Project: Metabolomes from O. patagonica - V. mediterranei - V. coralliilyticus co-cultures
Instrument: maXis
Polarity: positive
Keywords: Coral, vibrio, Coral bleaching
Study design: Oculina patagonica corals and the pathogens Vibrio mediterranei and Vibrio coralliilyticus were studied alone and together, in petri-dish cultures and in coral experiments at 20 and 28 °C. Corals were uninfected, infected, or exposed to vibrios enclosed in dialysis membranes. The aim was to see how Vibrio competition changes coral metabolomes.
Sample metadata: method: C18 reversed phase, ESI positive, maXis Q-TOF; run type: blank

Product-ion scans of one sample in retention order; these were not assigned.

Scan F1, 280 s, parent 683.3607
  148.128 / 4
  165.037 / 4
  173.096 / 6
  175.003 / 3
  185.004 / 3
  209.122 / 4
  212.204 / 3
  229.010 / 3
  267.097 / 3
  269.130 / 3
  271.209 / 4
  273.125 / 3
  277.156 / 3
  286.989 / 3
  334.651 / 3
  339.006 / 4
  353.238 / 3
  393.189 / 3
  398.246 / 4
  455.250 / 3
  471.014 / 3
  496.038 / 3
  556.019 / 3
  609.028 / 4
  637.337 / 3
  646.410 / 3
  649.392 / 3
  683.354 / 100

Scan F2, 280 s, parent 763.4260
  99.082 / 4
  111.079 / 8
  135.082 / 14
  161.094 / 3
  173.097 / 6
  185.084 / 3
  191.106 / 9
  209.117 / 100
  210.121 / 18
  211.130 / 4
  221.114 / 5
  235.138 / 3
  245.174 / 4
  253.144 / 3
  255.157 / 5
  257.129 / 3
  267.159 / 4
  293.104 / 3
  325.194 / 5
  326.200 / 4
  333.171 / 7
  342.177 / 3
  351.171 / 3
  373.196 / 4
  443.243 / 4
  465.232 / 4
  479.249 / 4
  599.344 / 3

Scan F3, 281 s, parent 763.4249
  97.064 / 4
  111.081 / 10
  115.076 / 3
  135.083 / 10
  136.088 / 3
  143.072 / 6
  149.116 / 3
  159.096 / 3
  161.093 / 5
  173.101 / 7
  191.104 / 8
  205.164 / 3
  209.117 / 100
  210.126 / 3
  211.134 / 4
  241.150 / 3
  247.134 / 3
  254.140 / 3
  272.162 / 5
  275.000 / 3
  307.193 / 8
  325.202 / 11
  333.170 / 7
  351.177 / 3
  363.230 / 3
  459.246 / 3
  570.299 / 3
  617.341 / 4

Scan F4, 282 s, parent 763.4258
  95.050 / 3
  95.085 / 4
  99.080 / 6
  111.079 / 9
  115.076 / 5
  119.086 / 3
  127.074 / 2
  135.079 / 17
  135.105 / 3
  143.075 / 3
  157.085 / 3
  173.095 / 8
  191.112 / 4
  209.118 / 100
  210.121 / 11
  211.119 / 3
  221.118 / 3
  231.160 / 3
  253.140 / 3
  277.146 / 5
  301.182 / 3
  319.191 / 3
  323.204 / 2
  325.202 / 11
  333.171 / 8
  449.263 / 3
  488.302 / 3
  761.339 / 2

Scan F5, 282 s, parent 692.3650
  111.084 / 14
  135.084 / 30
  143.077 / 20
  149.020 / 19
  165.043 / 15
  173.056 / 13
  173.103 / 18
  191.108 / 33
  209.118 / 100
  210.119 / 56
  211.120 / 16
  219.101 / 14
  235.131 / 22
  237.115 / 43
  238.110 / 22
  253.145 / 20
  315.165 / 14
  333.168 / 17
  350.156 / 13
  401.045 / 14
  401.683 / 14
  439.032 / 13
  470.250 / 13
  491.039 / 19
  560.992 / 13
  562.993 / 23
  611.305 / 14
  649.361 / 19

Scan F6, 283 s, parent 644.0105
  97.065 / 17
  109.068 / 13
  115.081 / 30
  135.078 / 14
  146.080 / 13
  171.115 / 14
  173.100 / 19
  192.117 / 16
  195.125 / 13
  231.164 / 12
  232.163 / 12
  258.132 / 24
  300.133 / 12
  304.999 / 16
  308.054 / 15
  355.118 / 12
  373.236 / 12
  381.023 / 14
  387.233 / 13
  439.023 / 12
  455.007 / 21
  560.998 / 24
  589.023 / 12
  600.323 / 16
  606.995 / 12
  641.345 / 100
  642.357 / 53
  644.019 / 21

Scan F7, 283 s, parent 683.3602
  140.993 / 5
  195.101 / 5
  198.084 / 5
  211.091 / 5
  213.127 / 5
  232.181 / 5
  241.139 / 6
  249.029 / 6
  259.177 / 6
  277.029 / 5
  293.208 / 6
  315.017 / 4
  325.201 / 5
  339.111 / 5
  344.212 / 7
  355.207 / 6
  386.186 / 5
  427.101 / 5
  499.042 / 6
  508.998 / 5
  513.310 / 6
  600.987 / 6
  622.690 / 6
  622.936 / 5
  637.347 / 5
  649.052 / 5
  680.878 / 5
  683.358 / 100

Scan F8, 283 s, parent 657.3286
  97.064 / 14
  103.056 / 25
  111.081 / 24
  115.076 / 29
  127.041 / 16
  135.080 / 100
  143.072 / 16
  173.098 / 54
  181.088 / 16
  191.105 / 31
  221.117 / 18
  231.155 / 15
  237.112 / 47
  241.152 / 20
  259.164 / 16
  280.051 / 14
  331.033 / 17
  334.150 / 16
  359.182 / 15
  405.708 / 17
  418.010 / 16
  441.120 / 15
  465.028 / 15
  473.035 / 17
  550.967 / 16
  617.243 / 18
  654.352 / 26
  655.333 / 35

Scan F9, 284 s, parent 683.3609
  111.079 / 3
  115.079 / 3
  133.027 / 4
  143.073 / 3
  169.126 / 3
  183.055 / 3
  201.072 / 3
  210.995 / 4
  232.167 / 4
  233.154 / 3
  259.156 / 3
  267.017 / 3
  282.060 / 4
  286.190 / 3
  301.227 / 3
  306.134 / 3
  352.216 / 3
  401.187 / 3
  408.001 / 4
  413.015 / 3
  431.005 / 3
  496.325 / 3
  513.290 / 3
  517.141 / 3
  587.087 / 4
  601.041 / 4
  637.356 / 5
  683.357 / 100

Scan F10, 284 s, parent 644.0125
  109.105 / 14
  111.083 / 15
  121.049 / 14
  132.997 / 14
  145.083 / 14
  181.090 / 24
  195.043 / 14
  237.094 / 18
  244.176 / 15
  247.031 / 12
  251.093 / 16
  255.010 / 25
  257.139 / 13
  259.148 / 17
  273.184 / 14
  327.203 / 16
  383.324 / 14
  451.060 / 14
  529.992 / 14
  533.187 / 15
  537.110 / 17
  547.021 / 20
  557.025 / 18
  569.022 / 17
  581.024 / 14
  640.362 / 13
  641.343 / 100
  642.350 / 60

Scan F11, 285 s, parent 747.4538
  101.054 / 15
  105.107 / 16
  115.076 / 94
  116.077 / 14
  135.105 / 28
  143.068 / 13
  209.119 / 29
  213.155 / 25
  231.159 / 83
  232.159 / 15
  237.152 / 15
  239.128 / 30
  261.164 / 15
  269.113 / 17
  279.178 / 18
  345.224 / 100
  346.230 / 22
  355.212 / 18
  387.222 / 15
  459.290 / 15
  469.279 / 20
  470.282 / 20
  483.289 / 24
  495.217 / 13
  502.163 / 17
  616.365 / 15
  729.454 / 14
  730.442 / 25

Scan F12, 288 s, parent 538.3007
  99.081 / 9
  111.083 / 9
  115.075 / 8
  135.081 / 38
  136.084 / 7
  145.085 / 6
  161.098 / 7
  167.018 / 6
  173.105 / 20
  190.094 / 7
  191.108 / 9
  209.117 / 100
  210.118 / 20
  213.105 / 7
  215.143 / 9
  223.042 / 6
  225.072 / 7
  240.230 / 6
  282.248 / 9
  290.033 / 9
  290.065 / 10
  304.152 / 7
  315.038 / 7
  319.017 / 6
  353.189 / 9
  401.209 / 14
  456.719 / 11
  495.291 / 7

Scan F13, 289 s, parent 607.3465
  99.082 / 1
  105.068 / 1
  107.048 / 5
  115.077 / 3
  135.080 / 44
  136.082 / 3
  141.070 / 1
  161.098 / 3
  171.099 / 1
  173.095 / 9
  174.100 / 2
  189.090 / 1
  189.111 / 1
  191.108 / 3
  209.117 / 100
  210.121 / 12
  211.124 / 2
  221.117 / 2
  231.159 / 2
  307.185 / 2
  325.203 / 4

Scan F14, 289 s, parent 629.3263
  115.076 / 5
  135.082 / 2
  159.069 / 2
  159.127 / 2
  171.099 / 2
  205.008 / 2
  209.118 / 9
  210.120 / 5
  222.050 / 2
  228.141 / 2
  232.189 / 2
  249.028 / 2
  252.995 / 2
  257.025 / 2
  257.140 / 2
  269.142 / 4
  319.169 / 2
  351.018 / 2
  362.146 / 2
  379.137 / 2
  435.246 / 2
  473.305 / 2
  523.051 / 2
  558.014 / 2
  589.029 / 2
  597.367 / 3
  627.373 / 16
  629.328 / 100

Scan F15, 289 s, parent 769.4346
  135.042 / 4
  139.071 / 6
  161.002 / 5
  174.083 / 5
  231.156 / 5
  234.164 / 5
  263.061 / 5
  301.160 / 7
  321.202 / 6
  341.240 / 5
  345.235 / 7
  354.228 / 5
  374.123 / 6
  381.000 / 4
  384.192 / 5
  430.998 / 7
  451.000 / 6
  547.004 / 5
  586.327 / 4
  625.949 / 5
  626.956 / 6
  659.117 / 4
  718.077 / 5
  731.446 / 5
  732.022 / 6
  765.878 / 5
  767.308 / 7
  769.437 / 100

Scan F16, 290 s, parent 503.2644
  123.112 / 7
  135.080 / 100
  145.084 / 8
  149.094 / 7
  161.095 / 38
  166.049 / 6
  173.098 / 9
  174.099 / 7
  185.102 / 6
  189.089 / 8
  190.096 / 9
  191.107 / 12
  209.118 / 31
  210.118 / 13
  221.124 / 7
  233.083 / 9
  240.229 / 6
  269.083 / 8
  287.031 / 7
  291.065 / 6
  307.034 / 6
  336.177 / 7
  346.117 / 7
  360.280 / 6
  414.250 / 8
  466.004 / 6
  467.254 / 7
  483.024 / 6

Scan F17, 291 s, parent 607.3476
  117.028 / 4
  119.098 / 4
  127.015 / 4
  131.013 / 3
  135.083 / 51
  153.013 / 4
  161.097 / 3
  169.004 / 3
  173.097 / 13
  176.062 / 3
  189.070 / 4
  191.110 / 4
  191.127 / 4
  209.116 / 100
  210.126 / 15
  220.143 / 4
  255.176 / 3
  293.099 / 3
  300.028 / 5
  306.197 / 5
  307.184 / 5
  325.204 / 12
  326.203 / 3
  327.217 / 3
  359.006 / 3
  403.209 / 3
  407.064 / 3
  418.451 / 4

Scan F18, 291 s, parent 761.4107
  97.057 / 13
  111.064 / 13
  111.083 / 54
  115.076 / 68
  126.064 / 13
  143.070 / 14
  149.062 / 15
  150.101 / 13
  171.101 / 22
  173.096 / 40
  174.101 / 17
  209.094 / 21
  209.118 / 100
  210.123 / 14
  231.156 / 14
  243.171 / 14
  253.145 / 14
  301.032 / 13
  304.133 / 14
  323.186 / 35
  324.188 / 21
  343.196 / 13
  389.222 / 14
  402.019 / 17
  465.216 / 15
  574.996 / 16
  727.026 / 17
  758.419 / 17

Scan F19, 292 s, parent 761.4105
  107.051 / 15
  111.078 / 12
  115.078 / 27
  125.061 / 13
  129.102 / 12
  135.081 / 20
  143.073 / 18
  171.032 / 12
  171.103 / 58
  172.106 / 16
  173.098 / 18
  193.120 / 11
  199.099 / 14
  209.118 / 100
  210.126 / 32
  235.099 / 11
  253.153 / 15
  254.151 / 14
  320.207 / 12
  323.189 / 37
  341.184 / 18
  342.219 / 11
  351.217 / 17
  443.229 / 12
  657.282 / 11
  699.027 / 13
  757.443 / 10
  758.390 / 12

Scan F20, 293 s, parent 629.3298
  111.085 / 6
  115.071 / 4
  122.080 / 4
  125.061 / 4
  132.099 / 4
  135.081 / 5
  136.090 / 3
  173.097 / 14
  205.025 / 3
  207.103 / 4
  209.119 / 7
  274.274 / 16
  333.139 / 6
  335.697 / 4
  345.163 / 4
  373.026 / 3
  381.006 / 3
  395.026 / 3
  399.220 / 3
  439.043 / 3
  447.253 / 3
  525.061 / 3
  541.019 / 3
  590.042 / 3
  611.401 / 5
  627.285 / 7
  627.375 / 25
  629.329 / 100

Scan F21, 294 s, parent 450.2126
  103.037 / 15
  118.997 / 18
  131.036 / 5
  135.006 / 16
  135.081 / 100
  135.116 / 17
  136.087 / 13
  143.047 / 10
  147.092 / 12
  158.068 / 19
  173.057 / 11
  173.101 / 21
  203.086 / 13
  209.120 / 11
  232.076 / 9
  237.111 / 49
  238.117 / 14
  245.140 / 13
  255.134 / 8
  264.041 / 14
  268.100 / 5
  285.076 / 14
  295.050 / 10
  301.029 / 14
  373.020 / 9
  397.274 / 6
  409.010 / 8
  447.163 / 8

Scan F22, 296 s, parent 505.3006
  99.082 / 9
  115.051 / 10
  115.075 / 100
  135.075 / 18
  135.122 / 13
  145.087 / 50
  146.089 / 25
  146.122 / 10
  162.101 / 16
  169.100 / 9
  171.136 / 14
  180.054 / 9
  182.046 / 12
  210.127 / 11
  217.047 / 10
  229.081 / 9
  229.156 / 9
  240.023 / 9
  259.153 / 57
  313.021 / 10
  326.168 / 10
  327.217 / 12
  336.999 / 11
  345.228 / 15
  353.023 / 17
  359.232 / 10
  373.225 / 40
  432.205 / 9

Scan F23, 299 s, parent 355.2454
  117.073 / 9
  139.017 / 7
  143.033 / 6
  152.140 / 6
  153.057 / 7
  153.118 / 7
  156.146 / 6
  165.095 / 8
  171.010 / 10
  175.155 / 9
  176.011 / 9
  183.180 / 6
  191.095 / 9
  197.178 / 7
  209.118 / 32
  223.097 / 9
  237.183 / 7
  238.971 / 7
  239.099 / 7
  240.109 / 6
  257.110 / 6
  267.047 / 8
  280.992 / 7
  295.281 / 6
  305.156 / 6
  317.180 / 8
  339.222 / 8
  355.245 / 100

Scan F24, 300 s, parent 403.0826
  141.098 / 5
  152.062 / 56
  152.087 / 6
  153.068 / 7
  168.058 / 11
  169.062 / 9
  171.096 / 5
  184.034 / 7
  184.049 / 7
  185.063 / 4
  200.026 / 6
  213.989 / 4
  228.089 / 9
  229.098 / 4
  256.277 / 4
  260.062 / 6
  261.077 / 22
  262.081 / 8
  278.074 / 100
  279.080 / 23
  280.067 / 7
  285.011 / 4
  293.066 / 4
  310.063 / 6
  316.017 / 5
  326.049 / 7
  327.054 / 6
  403.079 / 30

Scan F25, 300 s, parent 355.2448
  99.074 / 15
  127.092 / 12
  129.012 / 14
  131.085 / 12
  133.117 / 21
  153.058 / 17
  176.151 / 14
  177.051 / 15
  177.096 / 33
  181.049 / 28
  189.157 / 12
  201.028 / 17
  209.121 / 46
  217.124 / 17
  224.148 / 14
  237.109 / 81
  238.116 / 16
  243.156 / 19
  254.246 / 16
  255.126 / 16
  282.251 / 16
  290.252 / 15
  296.208 / 15
  313.048 / 21
  313.287 / 12
  329.170 / 12
  339.236 / 12
  355.243 / 100

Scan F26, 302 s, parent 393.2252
  149.026 / 9
  149.101 / 8
  150.184 / 5
  159.045 / 6
  165.022 / 6
  183.149 / 5
  189.003 / 7
  189.114 / 7
  203.095 / 7
  203.154 / 10
  227.057 / 12
  235.207 / 7
  245.140 / 9
  251.169 / 7
  251.188 / 7
  256.140 / 7
  263.058 / 5
  271.972 / 7
  285.048 / 10
  291.089 / 5
  304.014 / 8
  321.223 / 5
  327.025 / 6
  331.173 / 8
  333.103 / 8
  353.948 / 9
  391.207 / 7
  393.224 / 100

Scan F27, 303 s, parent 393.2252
  101.018 / 12
  133.028 / 7
  135.079 / 14
  145.093 / 11
  149.029 / 9
  154.056 / 7
  164.002 / 8
  170.111 / 7
  198.027 / 7
  202.107 / 7
  219.139 / 9
  221.149 / 7
  225.026 / 10
  227.086 / 7
  229.083 / 6
  230.118 / 12
  233.030 / 10
  235.088 / 8
  239.087 / 8
  243.005 / 7
  260.125 / 7
  263.103 / 8
  269.126 / 8
  276.099 / 8
  313.177 / 7
  338.127 / 6
  391.216 / 9
  393.227 / 100

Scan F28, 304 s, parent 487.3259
  99.086 / 17
  107.055 / 16
  107.087 / 16
  107.127 / 13
  109.105 / 19
  110.031 / 12
  115.076 / 85
  135.082 / 20
  195.037 / 13
  201.131 / 14
  217.137 / 12
  223.136 / 15
  231.160 / 100
  232.161 / 19
  252.204 / 15
  261.223 / 18
  263.035 / 14
  279.085 / 12
  290.193 / 15
  352.334 / 15
  356.254 / 16
  370.009 / 19
  370.991 / 14
  387.047 / 20
  389.069 / 16
  406.324 / 13
  409.124 / 14
  415.030 / 14

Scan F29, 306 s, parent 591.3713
  99.081 / 16
  112.995 / 12
  114.931 / 11
  115.074 / 100
  123.043 / 10
  125.096 / 19
  135.102 / 11
  137.020 / 19
  143.067 / 10
  145.005 / 15
  151.004 / 13
  153.090 / 10
  189.111 / 13
  199.103 / 12
  231.159 / 36
  233.167 / 11
  236.086 / 13
  247.161 / 10
  284.154 / 12
  328.048 / 10
  339.157 / 11
  345.163 / 10
  345.224 / 84
  346.228 / 12
  369.194 / 10
  459.158 / 11
  573.373 / 23
  574.353 / 15

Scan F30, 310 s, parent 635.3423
  103.039 / 9
  117.060 / 5
  135.081 / 41
  136.096 / 4
  173.097 / 27
  191.088 / 5
  209.117 / 100
  210.122 / 21
  219.110 / 8
  231.243 / 4
  238.116 / 5
  257.140 / 4
  259.148 / 4
  265.034 / 5
  278.004 / 4
  335.187 / 4
  345.225 / 6
  353.197 / 9
  354.197 / 13
  363.006 / 4
  390.059 / 5
  414.002 / 4
  448.027 / 4
  449.252 / 5
  541.045 / 4
  587.160 / 4
  599.349 / 4
  633.372 / 6
